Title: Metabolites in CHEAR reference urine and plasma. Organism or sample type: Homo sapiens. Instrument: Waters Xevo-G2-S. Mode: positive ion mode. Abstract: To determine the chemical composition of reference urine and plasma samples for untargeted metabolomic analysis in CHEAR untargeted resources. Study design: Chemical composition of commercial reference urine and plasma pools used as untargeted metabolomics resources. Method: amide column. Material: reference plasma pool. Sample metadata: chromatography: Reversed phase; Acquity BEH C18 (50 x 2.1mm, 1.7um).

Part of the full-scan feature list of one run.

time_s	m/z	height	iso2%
285	751.067	6.0e2	-
285	172.122	5.8e2	-
285	1135.976	5.1e2	-
285	821.958	4.6e2	-
285	172.958	4.5e2	-
285	924.910	4.1e2	-
285	1105.059	4.0e2	-
285	1084.987	3.9e2	-
285	1127.029	3.8e2	-
285	1143.956	3.6e2	-
285	199.018	3.3e2	-
285	848.931	2.3e2	-
286	118.086	1.1e3	-
286	668.999	9.2e2	-
286	360.968	6.9e2	-
286	389.972	5.4e2	-
286	787.976	4.7e2	-
286	690.018	4.6e2	-
286	541.973	4.5e2	-
286	1172.996	4.4e2	-
286	560.019	4.2e2	-
286	992.070	4.0e2	-
286	1096.010	3.5e2	-
286	723.978	3.5e2	-
286	972.508	3.4e2	-
286	767.161	3.1e2	-
286	1153.464	2.8e2	-
287	739.996	9.0e2	-
287	383.991	8.2e2	-
287	348.003	8.1e2	-
287	1136.007	8.1e2	-
287	381.981	7.5e2	-
287	146.981	7.0e2	-
287	1153.992	6.9e2	-
287	104.101	6.1e2	-
287	342.011	5.0e2	-
287	303.037	4.8e2	-
287	662.048	4.2e2	-
287	728.927	4.2e2	-
287	1105.996	2.9e2	-
288	1156.024	1.2e3	-
288	786.958	7.7e2	-
288	712.950	5.0e2	-
288	1193.936	5.0e2	-
288	751.085	4.2e2	-
288	169.058	3.8e2	-
288	425.302	3.3e2	-
288	342.025	3.1e2	-
289	144.984	1.5e3	-
289	1133.936	1.4e3	-
289	786.976	1.4e3	-
289	689.015	1.3e3	-
289	1156.975	1.2e3	-
289	114.061	8.2e2	-
289	728.991	7.6e2	-
289	130.047	6.8e2	-
289	714.014	5.7e2	-
289	1034.037	5.1e2	-
289	750.923	4.6e2	-
289	541.967	4.4e2	-
289	441.997	4.2e2	-
289	766.975	3.2e2	-
289	300.021	3.2e2	-
289	939.967	3.2e2	-
290	358.968	1.2e3	-
290	234.959	5.9e2	-
290	1133.912	5.6e2	-
290	689.048	5.6e2	-
290	662.068	5.5e2	-
290	300.025	4.7e2	-
290	1079.994	4.2e2	-
290	668.968	2.7e2	-
291	349.021	1.5e3	-
291	252.068	1.4e3	-
291	712.977	1.4e3	-
291	324.001	1.3e3	-
291	1134.991	1.3e3	-
291	383.985	1.2e3	-
291	790.991	7.5e2	-
291	750.970	4.9e2	-
291	1173.938	4.9e2	-
291	556.276	4.7e2	-
291	412.998	4.7e2	-
291	243.013	4.2e2	-
291	171.149	3.5e2	-
291	138.055	3.5e2	-
291	388.249	3.4e2	-
291	722.512	3.3e2	-
291	135.994	3.2e2	-
291	432.282	3.0e2	-
291	1069.995	2.7e2	-
292	691.981	1.3e3	-
292	348.012	1.2e3	-
292	1151.022	1.1e3	-
292	1134.961	1.1e3	-
292	992.014	7.2e2	-
292	708.018	6.3e2	-
292	353.123	6.3e2	-
292	486.962	5.7e2	-
292	291.905	5.1e2	-
292	924.927	4.1e2	-
292	696.018	3.6e2	-
292	524.356	3.4e2	-
292	912.524	3.3e2	-
292	1131.000	2.7e2	-
292	1139.998	2.2e2	-
293	323.994	9.2e2	-
293	908.935	5.2e2	-
293	992.036	5.1e2	-
293	1187.905	4.4e2	-
293	339.978	4.3e2	-
293	1158.989	3.9e2	-
293	913.008	3.9e2	-
293	274.054	3.7e2	-
293	1010.489	3.7e2	-
293	1105.036	3.6e2	-
293	1106.024	3.4e2	-
293	923.468	2.8e2	-
294	692.038	1.5e3	-
294	1172.949	6.8e2	-
294	734.985	6.5e2	-
294	343.995	6.4e2	-
294	1095.961	6.0e2	-
294	1073.979	5.1e2	-
294	1154.977	5.0e2	-
294	1193.933	4.1e2	-
294	1160.972	3.0e2	-
295	258.031	1.4e3	-
295	690.970	1.3e3	-
295	293.087	1.3e3	-
295	465.984	1.2e3	-
295	252.074	1.1e3	-
295	261.129	7.3e2	-
295	646.973	6.8e2	-
295	353.116	5.3e2	-
295	883.940	5.3e2	-
295	1003.007	3.0e2	-
295	741.019	3.0e2	-
295	1010.445	2.6e2	-
295	1130.960	2.3e2	-
296	648.013	7.8e2	-
296	806.005	6.7e2	-
296	713.037	6.0e2	-
296	689.035	5.7e2	-
296	940.894	5.5e2	-
296	1171.893	4.9e2	-
296	972.487	4.3e2	-
297	646.989	1.6e3	-
297	810.956	1.2e3	-
297	790.996	8.0e2	-
297	1131.977	6.7e2	-
297	381.990	6.6e2	-
297	235.094	6.4e2	-
297	116.056	6.2e2	-
297	1157.976	5.8e2	-
297	751.013	5.1e2	-
297	158.155	4.4e2	-
297	1132.023	4.2e2	-
297	711.001	3.5e2	-
297	1002.450	2.9e2	-
298	1156.995	1.1e3	-
298	811.000	7.8e2	-
298	239.152	6.5e2	-
298	1172.980	5.5e2	-
298	445.001	5.0e2	-
298	518.513	4.6e2	-
298	162.110	4.4e2	-
298	1152.997	4.1e2	-
298	108.068	4.0e2	-
298	980.968	4.0e2	-
298	133.068	3.9e2	-
298	1132.998	3.5e2	-
298	699.012	3.3e2	-
298	1187.939	3.2e2	-
299	647.051	1.0e3	-
299	1036.062	9.7e2	-
299	1035.976	7.9e2	-
299	714.001	4.9e2	-
299	481.935	4.7e2	-
299	348.031	4.6e2	-
299	300.017	3.7e2	-
299	130.046	3.1e2	-
300	789.964	1.4e3	-
300	279.092	1.2e3	-
300	140.010	7.8e2	-
300	811.950	5.7e2	-
300	1154.005	5.1e2	-
300	826.937	4.8e2	-
300	886.976	4.7e2	-
300	1166.977	4.2e2	-
300	1172.009	3.9e2	-
300	487.956	3.7e2	-
300	283.173	3.3e2	-
300	668.969	3.0e2	-
300	1072.005	2.8e2	-
300	119.523	2.6e2	-
301	1153.971	4.6e2	-
301	1160.990	4.2e2	-
301	1194.934	2.7e2	-
302	344.001	1.2e3	-
